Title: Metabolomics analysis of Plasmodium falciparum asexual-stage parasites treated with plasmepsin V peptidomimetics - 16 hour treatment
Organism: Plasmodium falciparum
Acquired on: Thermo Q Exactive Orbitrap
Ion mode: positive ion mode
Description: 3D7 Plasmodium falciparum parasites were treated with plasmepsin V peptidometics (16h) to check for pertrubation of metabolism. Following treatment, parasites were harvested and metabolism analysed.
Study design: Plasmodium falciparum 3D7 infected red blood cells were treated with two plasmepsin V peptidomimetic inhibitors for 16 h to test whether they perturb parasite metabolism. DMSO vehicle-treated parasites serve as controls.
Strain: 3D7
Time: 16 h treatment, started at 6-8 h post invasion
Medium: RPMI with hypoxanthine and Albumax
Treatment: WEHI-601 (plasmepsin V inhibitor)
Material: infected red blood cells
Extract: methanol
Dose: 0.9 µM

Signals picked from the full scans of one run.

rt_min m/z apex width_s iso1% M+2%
10.44 239.058 1.9e6 6 - -
10.44 261.117 3.6e5 16 - -
10.45 239.152 1.2e6 11 - -
10.47 283.069 4.5e6 19 10 5
10.47 472.175 6.9e5 17 - -
10.47 618.736 5.3e5 11 63 -
10.47 171.113 5.0e5 168 - -
10.47 748.274 3.9e5 9 69 -
10.48 239.105 3.2e8 18 9 4
10.48 261.087 4.7e7 19 9 4
10.48 477.204 4.5e7 12 21 10
10.48 499.186 2.0e7 14 21 -
10.48 737.284 7.5e6 11 36 17
10.48 521.168 1.6e6 13 22 -
10.48 715.302 8.4e5 11 35 -
10.48 737.785 6.4e5 11 49 -
10.48 88.076 3.7e5 9 - -
10.48 277.062 3.6e5 13 - -
10.50 450.193 1.9e6 17 - -
10.50 99.092 9.1e5 17 - -
10.50 781.246 4.4e5 11 - -
10.50 629.225 3.5e5 10 - -
10.50 627.132 3.5e5 8 - -
10.51 543.150 1.2e6 11 23 -
10.51 618.234 1.2e6 10 - -
10.51 323.062 1.2e6 22 - -
10.51 975.382 1.0e6 11 45 37
10.51 759.265 7.0e5 12 44 20
10.51 239.159 5.9e5 14 - -
10.51 803.229 4.2e5 9 - -
10.51 152.037 3.5e5 14 - -
10.51 342.169 3.5e5 9 - -
10.53 501.183 2.4e6 14 21 -
10.53 239.196 4.4e5 11 - -
10.55 239.131 2.4e6 14 - -
10.55 284.163 1.8e6 18 - -
10.55 239.125 1.3e6 11 - -
10.55 451.196 4.9e5 10 - -
10.56 88.076 3.4e5 6 - -
10.61 239.095 3.1e6 4 - -
10.62 239.065 9.8e5 7 - -
10.62 248.149 4.5e5 14 - -
10.65 162.076 6.2e5 10 - -
10.73 118.086 2.2e7 14 6 -
10.73 154.084 6.3e5 16 - -
10.81 132.102 1.1e7 15 7 -
10.83 86.096 1.2e6 14 - -
10.84 276.101 3.3e5 16 14 -
11.10 274.910 3.5e5 80 - -
11.17 150.058 7.7e6 15 6 5
11.17 188.128 1.7e6 16 - -
11.18 133.032 9.8e5 15 5 4
11.26 188.070 5.5e5 17 13 -
11.30 205.097 1.6e6 16 - -
11.38 187.108 9.1e5 18 9 -
11.38 234.917 5.4e5 92 - -
11.39 340.881 3.3e5 82 - -
11.46 206.102 7.6e5 21 - -
11.46 205.118 5.4e5 14 10 -
11.51 217.118 5.2e5 23 - -
11.51 246.091 3.6e5 18 - -
11.52 168.946 4.5e5 122 - -
11.57 198.124 6.4e6 17 10 1
11.62 154.134 3.2e5 16 - -
11.67 191.102 4.5e5 14 5 -
11.68 160.097 4.1e5 19 - -
11.82 189.123 3.5e5 18 9 -
11.86 130.086 2.0e6 15 8 -
11.86 244.079 1.7e6 40 - -
11.86 204.087 1.3e6 36 9 -
11.86 186.076 3.5e5 36 - -
11.99 176.128 4.4e5 17 - -
12.01 222.097 5.6e5 35 - -
12.03 203.139 1.7e6 15 10 -
12.09 118.086 5.3e6 16 6 -
12.09 140.068 3.9e5 6 - -
12.19 172.133 1.6e6 17 8 -
12.21 160.097 3.3e5 17 - -
12.25 278.116 1.1e6 17 13 6
12.32 327.158 5.2e5 14 14 -
12.34 116.070 3.7e7 15 6 -
12.34 274.092 7.7e5 20 11 -
12.35 194.117 7.4e5 115 17 -
12.35 314.084 4.9e5 19 15 -
12.35 138.052 3.5e5 14 - -
12.37 229.154 1.2e6 16 13 -
12.47 262.128 2.9e6 16 13 2
12.47 344.090 1.9e6 14 15 5
12.60 255.100 1.1e6 16 - -
12.65 160.133 5.5e6 15 8 1
12.69 162.112 9.1e6 15 7 1
12.69 146.117 7.0e6 15 8 -
12.69 192.087 3.3e5 14 - -
12.69 175.058 3.3e5 15 - -
12.74 204.063 1.9e6 17 11 -
12.74 163.060 6.2e5 13 7 -
12.74 220.037 5.2e5 17 12 -
12.78 182.081 8.1e6 17 10 1
12.78 165.054 8.1e5 16 9 -
12.78 226.045 5.0e5 17 14 -
12.78 136.076 3.8e5 16 14 -
12.82 144.102 5.2e5 14 7 -
13.08 406.131 1.8e6 16 - -
13.08 314.084 4.8e5 15 13 -
13.10 274.092 4.8e5 13 12 -
13.13 166.053 1.2e6 15 6 4
13.13 384.149 1.1e6 15 14 4
13.13 422.105 1.0e6 16 18 9
13.28 203.053 8.8e5 47 - -
13.38 277.089 5.6e5 15 11 -
13.38 370.051 3.9e5 15 16 -
13.40 219.026 1.1e6 18 6 8
13.40 293.063 1.1e6 12 11 8
13.40 198.097 5.6e5 20 - -
13.40 180.087 5.2e5 20 4 -
13.40 272.134 4.5e5 15 12 -
13.43 348.070 5.5e6 14 12 -
13.43 559.157 4.4e5 15 24 -
13.46 320.090 4.5e5 16 - -
13.48 358.046 4.1e5 12 - -
13.49 250.051 1.1e6 31 10 -
13.51 212.095 2.3e7 243 8 -
13.51 198.124 1.1e6 13 10 -
13.54 686.097 8.3e5 15 25 6
13.57 664.115 6.9e6 14 26 6
13.57 332.561 6.6e6 14 27 -
13.57 542.068 1.4e6 15 - -
13.57 702.070 6.1e5 13 29 14
13.59 123.055 3.5e5 16 - -
13.64 214.118 1.3e6 14 - -
13.67 214.091 1.1e6 183 - -
13.67 149.023 7.7e5 115 - -
13.68 221.042 8.9e6 14 7 7
13.68 387.147 1.6e6 12 14 4
13.68 228.144 4.8e5 13 12 -
13.70 205.068 6.5e6 17 7 1
13.75 183.086 1.3e7 18 7 -
13.75 200.113 4.0e6 16 7 2
13.75 191.102 9.4e5 14 10 -
13.80 165.076 2.9e6 16 10 1
13.80 147.065 1.4e6 17 - -
13.80 129.054 7.6e5 17 9 -
13.80 263.073 3.9e5 25 - -
13.84 258.109 7.9e6 16 10 2
13.84 230.113 8.0e5 16 9 -
13.88 713.065 3.3e5 24 - -
13.92 375.223 5.7e5 13 18 -
14.00 258.119 1.2e6 9 10 -
14.00 223.081 7.1e5 19 - -
14.00 412.137 4.3e5 12 16 -
14.06 132.066 2.6e7 11 5 -
14.06 198.097 2.2e6 13 8 -
14.06 279.047 1.5e6 14 - -
14.06 331.254 4.7e5 21 - -
14.06 86.060 4.7e5 13 - -
14.06 251.123 4.4e5 15 - -
14.06 180.086 3.4e5 11 - -
14.13 308.090 4.1e7 16 12 4
14.14 346.046 6.3e6 14 12 12
14.14 132.039 6.0e5 5 - -
14.14 729.039 5.6e5 11 - -
14.14 330.072 3.5e5 13 - -
14.16 384.002 8.4e5 15 - -
14.16 422.105 3.4e5 30 - -
14.17 691.083 4.5e5 8 - -
14.19 90.055 4.2e6 8 2 -
14.19 132.058 1.9e6 7 - -
14.19 132.038 1.1e6 7 - -
14.19 132.098 9.9e5 8 - -
14.20 263.146 4.2e6 10 9 -
14.20 343.165 7.0e5 9 - -
14.20 358.244 3.9e5 14 - -
14.22 132.076 3.7e8 16 4 -
14.22 114.066 5.1e5 13 - -
14.23 90.055 4.3e6 10 - -
14.23 133.074 4.0e6 16 2 -
14.23 421.958 8.3e5 16 8 27
14.23 453.844 4.5e5 35 - -
14.25 219.026 1.9e6 42 10 -
14.25 132.063 6.5e5 9 - -
14.25 87.079 3.6e5 7 - -
14.27 132.094 2.4e6 6 - -
14.27 132.060 2.0e6 9 - -
14.27 132.054 7.7e5 7 - -
14.27 276.727 6.8e5 75 - -
14.27 341.763 3.6e5 231 - -
14.27 170.032 3.3e5 12 - -
14.28 110.071 5.0e5 25 - -
14.30 194.033 1.4e6 18 10 6
14.30 132.036 9.0e5 6 - -
14.31 120.065 2.6e6 15 4 -
14.31 252.107 1.5e6 12 8 -
14.31 315.142 4.5e5 11 - -
14.33 129.066 1.6e6 14 6 -
14.34 156.077 1.7e7 27 7 -
14.36 184.073 4.5e7 15 5 1
14.36 222.029 2.6e6 16 - -
14.52 214.083 6.4e5 11 11 -
14.55 268.051 1.8e6 14 - -
14.57 261.928 4.8e5 18 - -
14.58 446.936 5.3e5 12 20 34
14.58 186.106 3.8e5 11 - -
14.60 148.060 3.6e7 14 6 1
14.60 230.095 4.9e6 15 10 -
14.60 186.016 1.9e6 12 6 8
14.62 250.051 2.5e6 128 8 -
14.62 223.972 8.5e5 16 6 -
14.62 146.092 5.6e5 14 - -
14.62 102.055 5.5e5 18 - -
14.73 147.067 7.1e5 18 - -
14.73 187.030 4.2e5 18 - -
14.77 185.032 5.5e6 19 6 -
14.79 222.988 5.7e5 17 - -
14.79 94.929 4.6e5 23 - -
14.79 130.058 3.7e5 11 - -
14.81 147.076 1.4e8 17 6 1
14.81 148.073 1.1e6 17 - -
14.82 130.050 3.9e7 17 5 1
14.84 147.096 8.9e5 10 - -
14.84 147.054 8.1e5 7 - -
14.84 147.124 4.2e5 12 - -
14.84 147.092 3.5e5 15 - -
14.85 147.099 1.2e6 7 - -
14.85 147.086 1.1e6 11 - -
14.85 101.071 5.9e5 16 - -
14.85 147.051 4.1e5 8 - -
14.85 130.067 3.8e5 6 - -
14.87 94.929 5.1e5 5 - -
14.95 134.045 1.1e6 13 6 -
15.03 104.070 1.3e6 14 5 -
15.11 171.016 2.5e6 16 - -
15.11 245.113 8.9e5 15 11 -
15.14 208.972 3.6e5 15 5 16
15.17 133.061 3.7e6 16 4 -
15.50 491.299 5.2e5 60 26 -
15.51 231.097 2.3e6 15 10 -
15.51 359.237 7.2e5 92 - -
15.58 176.103 3.5e6 14 7 -
15.58 214.059 5.6e5 13 10 9
15.58 376.787 3.7e5 57 - -
15.61 176.875 3.4e6 64 - -
15.61 276.831 4.4e5 63 - -
15.62 159.076 8.2e5 14 - -
15.62 106.050 7.4e5 15 3 -
15.67 178.873 7.7e5 61 - -
15.67 232.841 3.7e5 59 - -
15.74 485.198 7.0e5 15 22 -
15.75 359.739 3.3e5 83 - -
15.79 94.929 1.0e6 89 - -
15.79 314.787 4.3e5 57 - -
16.01 212.852 8.3e5 22 - -
16.01 250.807 3.4e5 37 - -
16.03 174.896 1.3e6 15 - -
16.03 310.828 4.1e5 12 - -
16.11 122.081 4.5e5 26 - -
16.99 219.026 3.3e6 13 8 7
16.99 198.097 1.2e6 11 6 1
17.38 242.642 1.1e6 19 27 -
17.39 307.083 9.9e5 15 25 -
17.41 613.158 1.9e6 13 30 15
17.41 651.113 8.4e5 12 27 21
18.52 308.091 1.3e6 26 14 4
18.55 356.075 1.3e6 14 13 5
18.85 206.152 8.5e5 26 25 -
19.76 131.118 2.0e6 28 6 -
20.58 369.249 5.5e5 16 - -
20.65 357.249 2.2e6 16 21 -
20.68 179.128 1.0e6 16 - -
20.70 104.107 2.8e6 23 6 -
21.34 189.160 2.4e6 13 10 1
21.55 246.181 1.8e6 11 13 1
21.58 252.163 4.2e5 9 27 -
22.03 133.097 2.7e6 15 5 -
22.03 116.070 9.4e5 15 6 -
22.06 115.086 3.2e5 16 6 -
22.65 147.113 1.3e6 14 6 -
24.07 175.119 6.4e6 25 6 -
27.64 214.090 3.4e5 25 - -
27.65 149.023 9.2e5 31 9 -
27.71 223.096 3.7e5 28 - -
27.73 209.164 6.9e5 40 - -
27.73 234.077 4.3e5 23 - -
27.73 304.248 4.1e5 19 - -
27.74 192.138 2.0e6 31 - -
27.74 199.169 6.1e5 28 - -
27.74 230.247 5.9e5 19 - -
27.74 217.180 5.0e5 17 - -
27.76 279.158 2.2e6 28 16 -
27.78 329.005 8.4e5 17 - -
27.78 462.348 6.6e5 18 72 -
27.78 158.154 6.4e5 26 - -
27.78 349.264 5.0e5 25 43 -
27.78 453.447 3.9e5 7 - -
27.79 276.195 9.4e5 27 22 -
27.79 193.142 3.6e5 12 - -
27.81 327.008 8.0e5 28 - -
27.81 497.336 7.5e5 18 - -
27.81 249.184 4.7e5 28 - -
27.81 235.136 4.1e5 12 - -
27.81 435.330 3.7e5 11 - -
27.84 114.091 6.7e5 13 - -
27.85 400.243 3.6e5 19 - -
27.87 217.107 4.8e6 35 - -
27.87 234.133 3.1e6 34 - -
27.87 393.311 7.3e5 31 - -
27.88 227.151 4.2e5 12 - -
27.90 173.081 3.3e5 5 - -
27.91 249.205 7.8e5 28 - -
27.91 218.110 6.0e5 27 - -
27.91 227.130 4.6e5 19 - -
27.93 249.157 7.8e5 29 - -
27.93 239.089 3.9e5 13 - -
27.93 163.133 3.6e5 11 - -
27.94 227.175 6.2e7 42 13 -
27.96 475.325 1.2e7 28 - -
27.96 453.410 1.1e6 30 - -
27.96 340.302 1.0e6 37 - -
27.96 453.291 9.9e5 18 - -
27.96 272.233 7.3e5 26 - -
27.96 231.185 5.9e5 20 - -
27.96 217.180 3.9e5 7 - -
27.96 352.753 3.4e5 27 - -
27.96 405.198 3.3e5 17 - -
27.97 456.351 9.4e5 31 - -
27.97 453.448 7.8e5 10 - -
27.99 227.212 4.0e5 13 - -
28.02 341.763 3.3e6 38 - -
28.02 340.293 6.5e5 19 - -
28.02 100.112 5.6e5 36 - -
28.04 679.630 4.1e5 12 - -
28.05 362.240 1.3e6 27 46 -
28.07 476.328 3.1e6 29 20 -
28.07 703.497 1.2e6 24 - -
28.07 362.788 5.0e5 15 - -
28.07 340.101 3.2e5 6 - -
28.08 453.343 1.6e8 38 28 -
28.08 453.844 3.7e6 32 14 -
28.08 343.305 6.0e5 30 - -
28.08 566.427 3.9e5 9 - -
28.10 340.224 9.6e5 29 - -
28.10 342.265 4.7e5 8 - -
28.10 452.358 3.4e5 5 - -
28.11 331.253 1.4e6 45 45 -
28.11 724.568 4.9e5 7 38 -
28.11 340.425 3.9e5 6 - -
28.11 453.599 3.2e5 6 - -
28.13 679.509 5.8e7 30 - -
28.13 470.369 3.5e7 35 - -
28.13 696.536 9.3e6 29 - -
28.13 455.349 7.3e6 37 - -
28.13 702.494 4.8e6 25 - -
28.13 472.376 1.6e6 35 - -
28.13 229.181 7.7e5 38 - -
28.13 340.202 5.9e5 27 - -
28.13 85.064 5.1e5 33 - -
28.13 113.334 4.9e5 38 - -
28.14 341.262 1.7e7 38 - -
28.14 681.516 6.3e6 28 - -
28.16 276.727 2.0e6 45 - -
28.17 453.256 6.1e5 23 - -
28.17 266.232 3.3e5 8 - -
28.19 227.676 1.3e6 20 - -
28.19 163.133 3.4e5 4 - -
28.19 213.177 3.4e5 9 - -
28.20 340.259 1.8e8 38 42 -
28.20 680.513 2.5e7 29 - -
28.20 351.250 1.4e7 29 45 -
28.20 701.492 1.1e7 25 - -
28.20 471.373 9.8e6 35 - -
28.20 697.539 3.8e6 27 26 -
28.20 682.517 1.2e6 26 - -
28.20 453.276 1.2e6 35 - -
28.20 453.236 8.9e5 8 - -
28.20 498.401 8.7e5 39 17 -
28.20 277.229 7.7e5 29 - -
28.20 268.104 6.7e5 42 - -
28.20 453.428 5.3e5 30 - -
28.20 404.232 4.2e5 13 - -
28.22 464.333 9.3e5 18 67 -
28.22 679.389 4.5e5 16 - -
28.23 340.328 7.7e5 11 - -
28.45 231.124 4.9e5 20 - -
28.55 122.060 3.6e5 17 8 -
28.56 215.129 6.4e5 24 - -
29.61 151.032 1.9e6 25 7 4
